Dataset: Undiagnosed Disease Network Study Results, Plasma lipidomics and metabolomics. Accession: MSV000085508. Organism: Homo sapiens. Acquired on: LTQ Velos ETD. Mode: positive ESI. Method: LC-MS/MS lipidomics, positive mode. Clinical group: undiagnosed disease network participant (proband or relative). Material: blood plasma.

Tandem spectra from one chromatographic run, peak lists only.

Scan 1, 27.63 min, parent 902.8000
strong (>30%): 602.5104 603.5005 604.5050 605.4938 885.7648
medium (5-30%): 601.5167 867.7728 884.7764

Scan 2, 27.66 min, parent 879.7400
strong (>30%): 623.4884 879.7468
medium (5-30%): 597.4966 599.4984
weak (<5%): 575.5123 577.5208 578.5126 579.5223 580.5271 598.5030 600.4920 601.5205 603.4909 604.5204 605.5418 624.4819 625.5289 861.7552

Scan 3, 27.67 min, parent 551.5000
strong (>30%): 239.2444
medium (5-30%): 123.1623 137.1244 151.1297 221.2274 237.2481 238.2685 240.2147 265.2369 266.2404 313.3569 314.2915
weak (<5%): 211.2704 220.2294 295.2819

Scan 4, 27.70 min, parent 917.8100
strong (>30%): 309.3363 599.7172 613.7121 635.5166 647.5908 648.5038 649.6191 661.7179 857.9500 900.0231
medium (5-30%): 289.3096 575.5360 577.5462 585.5071 587.5197 594.1735 601.7547 621.5791 625.7427 632.2739 636.4861 641.2608 650.6089 674.5312 826.0682 853.9963 875.6968 882.6943

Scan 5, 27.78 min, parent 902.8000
strong (>30%): 602.5777 603.5466 885.8114
medium (5-30%): 577.5736 578.5757 579.5435 600.5467 601.5700 604.5677 605.5641 628.5784 629.5576 867.8114 884.8322
weak (<5%): 606.5412 607.5658 627.7233

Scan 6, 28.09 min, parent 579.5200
strong (>30%): 265.3054 266.2808 579.5252
medium (5-30%): 239.2868 240.2782 247.3029 248.2661 313.3111 314.3178 321.3119 322.3394 504.5427
weak (<5%): 123.1662 149.1852 151.1873 152.1864 163.2049 221.2796 222.2653 267.2617 298.3126 323.3277 522.5490

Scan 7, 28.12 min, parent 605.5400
strong (>30%): 265.2944 266.2825
medium (5-30%): 135.1281 149.1566 151.1732 163.1815 165.1823 247.2745 248.2635 263.2910 267.2764 319.3199 320.3322 321.2959 322.3056 339.3328 340.3328 341.3427 530.5563 531.5908 548.5720
weak (<5%): 136.1316 137.1645 177.2112 249.2587 323.3324 342.3090 512.5862

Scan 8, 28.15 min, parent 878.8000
strong (>30%): 577.5935 578.6079 579.5682 604.6076 605.5972
medium (5-30%): 576.6202 580.5413 581.5585 603.5646 861.8359
weak (<5%): 575.6069

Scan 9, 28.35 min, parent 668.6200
strong (>30%): 369.3035 370.3629 371.3177
medium (5-30%): 651.6689

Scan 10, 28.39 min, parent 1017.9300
strong (>30%): 369.3363 649.5698
medium (5-30%): 493.4539 565.4730 647.5869
weak (<5%): 729.6523 737.8306

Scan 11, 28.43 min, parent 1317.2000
strong (>30%): 1268.0917 1299.0400 1300.0640
medium (5-30%): 473.2573 984.6577 1026.1052 1097.2673 1167.3737 1184.9960 1185.9515 1227.1588 1227.8840 1251.1179 1257.0480 1259.2922 1262.1088 1267.4072 1268.8794 1271.8441 1276.3911 1279.1951 1282.1061 1297.7542
weak (<5%): 798.8276 985.8431 1191.6851 1261.2831 1270.6095

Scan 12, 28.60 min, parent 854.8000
strong (>30%): 552.5187 553.5167 580.5959 581.5432
medium (5-30%): 551.5383 579.5745

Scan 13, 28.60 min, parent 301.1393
strong (>30%): 301.1349
medium (5-30%): 189.1878 240.9566 245.1926
weak (<5%): 109.1130 124.0624 136.0153 161.0534 163.1536 165.1414 174.1967 179.1716 191.2303 201.1798 207.1851 217.1814 228.7615 230.7449 240.3053 243.1883 255.2977 259.2055 260.1720 265.1831 283.1890 284.1712

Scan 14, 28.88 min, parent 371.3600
strong (>30%): 135.1375 161.1583 162.1648 190.1569 204.1699 216.1802 234.2202 243.2100 244.2096 258.1952 259.2459 260.2378 274.2637 288.2721
medium (5-30%): 147.1247 148.1174 149.1198 163.1795 175.2043 176.1650 189.1559 203.1873 215.1962 230.1824 233.2299 248.2528 257.2412 314.3031

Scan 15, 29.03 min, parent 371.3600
strong (>30%): 135.0675 136.1149 147.1157 148.0830 149.1925 161.1579 162.1310 176.1532 189.1600 190.1691 203.1719 204.1779 216.1656 220.1725 230.1628 234.2192 243.2386 244.1986 245.2224 258.1756 259.2457 260.2250 274.2578 288.2751
medium (5-30%): 205.1911 248.2994 261.2359 289.2451

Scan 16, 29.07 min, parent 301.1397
strong (>30%): 217.1600 245.1551
medium (5-30%): 123.1431 147.0818 161.1347 163.1695 191.1812 203.1655 215.1658 219.2666 241.0085 259.2851
weak (<5%): 177.1287

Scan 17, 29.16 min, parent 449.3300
strong (>30%): 149.0235 150.0263 231.9818 232.9821 250.9945 288.0434 289.0459 307.0571
medium (5-30%): 96.9893 132.9036 169.9658 249.9908 257.2693 292.0050 293.0041 306.0551 311.0160 317.9815 318.9845 337.2292 338.1221 352.2732 408.1156

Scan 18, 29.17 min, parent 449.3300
strong (>30%): 141.0745 289.1837 290.2123 291.1995 293.0457 309.2608 392.9662 431.3349
medium (5-30%): 86.0870 143.1482 239.1286 292.0583 294.0609 307.2342 308.3311 319.1466 337.3399 349.1241 353.2739 362.0014 367.0762 389.2092 390.1379 391.1630 392.0428 413.3344 432.3148 440.9191

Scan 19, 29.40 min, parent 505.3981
strong (>30%): 252.9460 445.1884 446.1156 447.2680 487.4064 488.4400
medium (5-30%): 265.2300 266.3322 268.9847 271.1654 283.0767 320.1325 329.1794 349.0492 357.1757 375.2127 387.1173 389.0206 408.9818 416.7718 431.0802 444.4410 448.0824 462.9193 469.3575 470.9469 486.5889 496.9984

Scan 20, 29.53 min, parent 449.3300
strong (>30%): 231.9806 232.9826 288.0446 289.0459 293.0045 307.0563
medium (5-30%): 149.0225 150.0264 169.9666 249.9912 250.9937 258.0357 270.1813 287.9845 292.0061 301.0259 304.1737 306.0579 311.0183 318.9821 320.2473

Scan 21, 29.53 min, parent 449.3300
strong (>30%): 141.1015 142.1691 290.2131 291.1226 309.2258 393.1322 431.3194
medium (5-30%): 99.1070 100.0889 143.1160 167.0092 289.1742 292.0082 292.9290 308.2307 319.0642 337.2071 364.7033 374.9943 389.0626 391.0209 392.0229 404.1449 413.4002 419.4830 432.3831 433.2318 440.8336

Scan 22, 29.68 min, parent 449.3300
strong (>30%): 231.9810 232.9840 250.9937 289.0460 307.0565 318.9861
medium (5-30%): 94.9198 109.0465 115.1195 149.0234 150.0274 169.9669 181.9130 187.9743 249.9902 288.0442 292.0018 293.0056 306.0538 311.9141 316.2568

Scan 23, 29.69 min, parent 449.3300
strong (>30%): 141.1426 142.1310 289.0606 290.0759 291.2697 293.0498 308.1857 309.2933 389.2412 393.0557 431.3824
medium (5-30%): 242.9814 291.9975 294.0443 301.2068 319.0349 333.0629 335.1774 364.1261 377.6699 390.0869 391.0000 391.9990 394.0293 405.2936 413.1228 432.4485 433.1420

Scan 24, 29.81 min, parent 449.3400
strong (>30%): 149.0225 232.9834 289.0460 293.0046 307.0570
medium (5-30%): 91.9665 150.0255 177.9309 179.8763 231.9809 249.9917 250.9940 288.0443 290.0430 301.0775 306.0550 311.0117 318.9837 430.4930

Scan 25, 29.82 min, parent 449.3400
strong (>30%): 141.1710 289.3622 290.1488 291.2432 293.0266 393.1055 431.4971
medium (5-30%): 83.0118 143.1337 149.9901 288.3387 292.1475 293.9846 307.1896 308.2316 309.2161 309.9228 310.9846 337.1229 367.0178 389.2107 390.1729 391.0804 413.2542 414.2758 432.3517 433.2350 440.4330

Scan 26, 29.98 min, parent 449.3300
strong (>30%): 149.0222 232.9847 288.0432 289.0458 307.0558
medium (5-30%): 96.9923 150.0264 169.9651 231.9817 249.9915 250.9954 292.0036 293.0047 306.0548 375.0636 416.8193

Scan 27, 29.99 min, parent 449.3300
strong (>30%): 141.0913 290.1897 291.1095 293.1292 308.2000 389.0865 393.1103 431.3222
medium (5-30%): 99.1224 100.1203 143.1810 149.0047 235.1942 289.1318 291.9800 301.0475 309.1534 319.0488 333.2382 337.1063 348.1286 363.8467 367.0778 390.0965 391.0942 394.1362 404.9088 413.3076

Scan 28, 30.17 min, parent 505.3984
strong (>30%): 445.2834 447.1822 487.5519 488.3600 497.0680
medium (5-30%): 253.0144 267.2362 321.0086 329.3089 333.3186 355.3229 362.9198 365.0287 375.4155 386.9641 389.2128 399.3460 419.9920 429.2986 444.6552 446.1242 448.1021 449.0646 461.3729 469.2947 486.5064 493.3838 499.4621

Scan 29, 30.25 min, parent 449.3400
strong (>30%): 149.0227 231.9816 232.9834 250.9931 289.0458 307.0571
medium (5-30%): 119.8713 126.8523 150.0261 169.9666 247.1771 249.9908 254.9830 277.7092 288.0432 289.9004 292.0004 293.0066 306.0531 311.0177 318.9843 404.8750 414.0458 433.9637

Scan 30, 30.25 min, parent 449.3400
strong (>30%): 141.0853 142.1371 290.3290 291.2266 393.0764 431.3649
medium (5-30%): 83.0773 85.0054 86.1159 148.9976 289.0607 293.0551 294.1602 301.2938 306.7503 308.2913 309.2701 311.1363 337.3021 366.9622 389.1749 390.2849 391.2108 392.4022 404.9828 413.4277 432.3371 433.1913

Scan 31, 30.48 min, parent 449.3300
strong (>30%): 149.0230 231.9820 232.9828 250.9941 288.0440 289.0455 307.0569 318.9855
medium (5-30%): 97.9583 106.9070 150.0262 169.9654 184.1837 187.0594 249.9927 293.0060 306.0552 317.9804 407.9076

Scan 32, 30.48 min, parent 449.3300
strong (>30%): 85.1204 141.1609 142.1045 289.1068 290.2027 291.1373 309.2309 389.2994 393.0505
medium (5-30%): 143.1400 149.0490 165.1063 292.0583 293.0013 293.9717 301.1945 306.9845 308.3057 330.9587 332.9761 337.1793 367.0358 367.9889 390.6752 391.4549 403.1784 414.1522 430.8445

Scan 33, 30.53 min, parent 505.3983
strong (>30%): 445.2070 447.2410 487.3549 488.2698 496.7638 505.3910
medium (5-30%): 249.1636 252.9297 283.0670 309.2229 322.9987 329.2766 343.2667 365.0530 367.0212 385.4757 386.6802 389.1346 417.1742 419.9035 423.1740 446.3156 459.3062 463.0073 467.3032 469.3438 486.2539 497.4447

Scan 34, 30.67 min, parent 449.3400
strong (>30%): 149.0231 231.9819 232.9832 289.0456 307.0565
medium (5-30%): 93.0677 109.0346 128.1442 143.0243 150.0265 152.0422 183.0635 230.0511 249.9928 250.9941 277.1267 288.0427 289.2151 293.0028 306.0537 318.9816 334.3834 337.2301 395.9319 445.7719

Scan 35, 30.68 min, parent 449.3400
strong (>30%): 290.1276 291.2291 431.2661 449.3438
medium (5-30%): 86.1235 142.0747 143.1116 289.2649 293.0179 294.0468 308.1870 309.3267 318.9084 333.0663 389.0462 390.2408 391.2375 392.3160 393.1079 394.1915 432.1121
weak (<5%): 292.0378 317.6620 331.1805 362.8777 406.0675 413.3054 432.9776

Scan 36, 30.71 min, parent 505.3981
strong (>30%): 444.9568 447.1640 469.3038 487.4406 488.3802 497.1374
medium (5-30%): 175.1391 253.0251 283.1188 329.1339 363.4178 365.0761 387.0334 387.9414 389.1334 390.1237 398.9006 411.0921 420.3374 423.1827 424.0162 431.3109 441.8864 445.9984 461.5016 463.2825 467.4478 486.6841

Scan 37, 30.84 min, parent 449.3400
strong (>30%): 149.0234 232.9827 250.9931 288.0444 289.0463 307.0557
medium (5-30%): 107.0323 147.9042 150.0269 170.9668 191.0624 231.9816 249.9918 266.3182 268.9271 293.0046 306.0540 308.0535 311.0137 318.9829

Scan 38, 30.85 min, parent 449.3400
strong (>30%): 86.1051 141.1722 289.0545 290.1520 291.2613 292.0110 293.0408 308.2215 309.2388 389.2204 390.7030 391.3336 392.9807 431.2958
medium (5-30%): 149.0470 169.1107 307.3494 319.0424 337.3000 361.0648 374.6854 392.1491 393.8944 406.3280 413.2613 418.8960 432.3308 433.0100

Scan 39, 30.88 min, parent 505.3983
strong (>30%): 388.8128 445.1464 446.1166 447.0630 487.4329 488.4505
medium (5-30%): 253.1236 269.0181 311.1353 329.2054 335.1974 361.1484 375.1271 385.1739 386.4203 387.1507 406.3484 409.3277 417.3717 420.9748 423.0896 429.0579 447.8929 463.2097 469.2280 469.9791 477.1897 496.9249

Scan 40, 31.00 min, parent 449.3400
strong (>30%): 150.0273 232.9849 250.9937 289.0464 307.0569
medium (5-30%): 121.9416 128.0060 149.0223 170.9677 187.9776 213.8797 231.9821 288.0443 291.9987 293.0050 306.0549 311.0186 318.9901 402.9202 430.0009

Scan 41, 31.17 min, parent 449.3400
strong (>30%): 149.0236 231.9822 232.9831 289.0463 307.0584
medium (5-30%): 111.0958 185.0846 249.9894 250.9945 254.2615 288.0448 290.0469 293.0044 306.0576 318.9848 337.2327 381.9715 382.8899 394.4074 404.2438 437.9710

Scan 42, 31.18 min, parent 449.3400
strong (>30%): 141.1205 142.1517 290.1249 291.1046 309.2238 389.0963 391.0623 431.3264
medium (5-30%): 86.1113 100.1353 151.1237 289.1040 292.0432 292.9965 308.2519 337.2799 367.1599 372.8094 389.9783 391.8413 393.1071 394.0471 405.2607 407.0050 413.2589 432.2650 433.1531 440.4850

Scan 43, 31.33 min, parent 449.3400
strong (>30%): 149.0232 231.9811 232.9833 250.9949 289.0461 307.0568
medium (5-30%): 118.9943 150.0265 158.8346 214.7643 247.2435 247.2635 249.9904 255.1842 288.0451 292.0030 293.0053 306.0545 308.8749 318.0861 318.9840 321.3841

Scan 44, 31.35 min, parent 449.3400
strong (>30%): 141.0524 142.1192 289.2018 290.1585 291.2060 293.0025 308.2719 309.3194 391.1526 393.1364 431.4303
medium (5-30%): 143.1894 193.1294 272.1768 285.0453 292.1460 301.2377 307.1720 311.2747 332.8990 363.9379 367.1204 373.1945 389.2428 390.1072 392.1371 408.1040 432.6545

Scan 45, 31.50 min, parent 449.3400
strong (>30%): 149.0228 231.9829 232.9828 250.9930 288.0430 289.0471 293.0041 307.0565
medium (5-30%): 138.1353 150.0270 213.2434 249.9959 306.0540 312.6624 315.3168 318.9834

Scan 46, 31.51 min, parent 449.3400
strong (>30%): 141.1038 142.1140 289.1689 290.1799 291.2617 292.9732 309.1770 393.1146 431.2211
medium (5-30%): 99.1248 285.1082 292.3238 307.2152 308.1412 309.9779 319.1438 331.4026 333.1375 347.8951 348.9057 349.9306 367.1849 389.2032 390.1119 391.0279 391.8644 405.2113 432.2712

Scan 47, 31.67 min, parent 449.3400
strong (>30%): 149.0236 231.9819 232.9838 288.0450 289.0459 293.0056 307.0575
medium (5-30%): 92.1130 150.0260 169.9646 170.9643 210.9994 249.9944 250.9958 284.2248 290.0421 306.0555 311.0158 337.2375 381.9772 389.0615

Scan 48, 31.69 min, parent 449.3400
strong (>30%): 141.1266 142.1106 289.1844 290.1186 291.1862 292.9929 308.2778 309.1594 332.8763 389.1352 391.1470 393.0728 431.2692
medium (5-30%): 143.1495 149.1857 150.0776 269.9548 292.0726 307.1335 318.8454 331.1495 364.9663 367.0255 373.0076 390.0856 392.1120 405.4092 432.1329

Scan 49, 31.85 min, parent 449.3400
strong (>30%): 149.0230 150.0267 231.9810 232.9839 250.9946 289.0462 293.0055 307.0569 318.9833
medium (5-30%): 162.0205 170.9662 187.0014 189.8829 191.8750 199.8260 249.9914 288.0440 311.0132 317.9852 421.9372

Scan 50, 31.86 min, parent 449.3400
strong (>30%): 85.0604 141.1803 142.1739 289.0104 290.1378 291.1344 309.2050 391.0736 393.0923 431.4305
medium (5-30%): 99.1271 148.9972 292.0953 293.0191 300.9762 308.3402 311.1620 318.0110 318.9898 337.3015 343.1360 366.9719 389.1225 392.0182 394.1588 406.1815 413.2724 433.2663

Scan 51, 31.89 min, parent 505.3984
strong (>30%): 445.1316 447.1276 487.3829 488.3550 497.1562 505.4015
medium (5-30%): 209.0875 253.0530 329.3177 363.2310 365.3486 371.1457 385.2522 386.7874 387.9608 389.0475 390.0507 420.2094 423.0481 423.9344 429.2097 436.8949 446.1153 447.9800 463.2373 469.2940 475.4420 486.5634
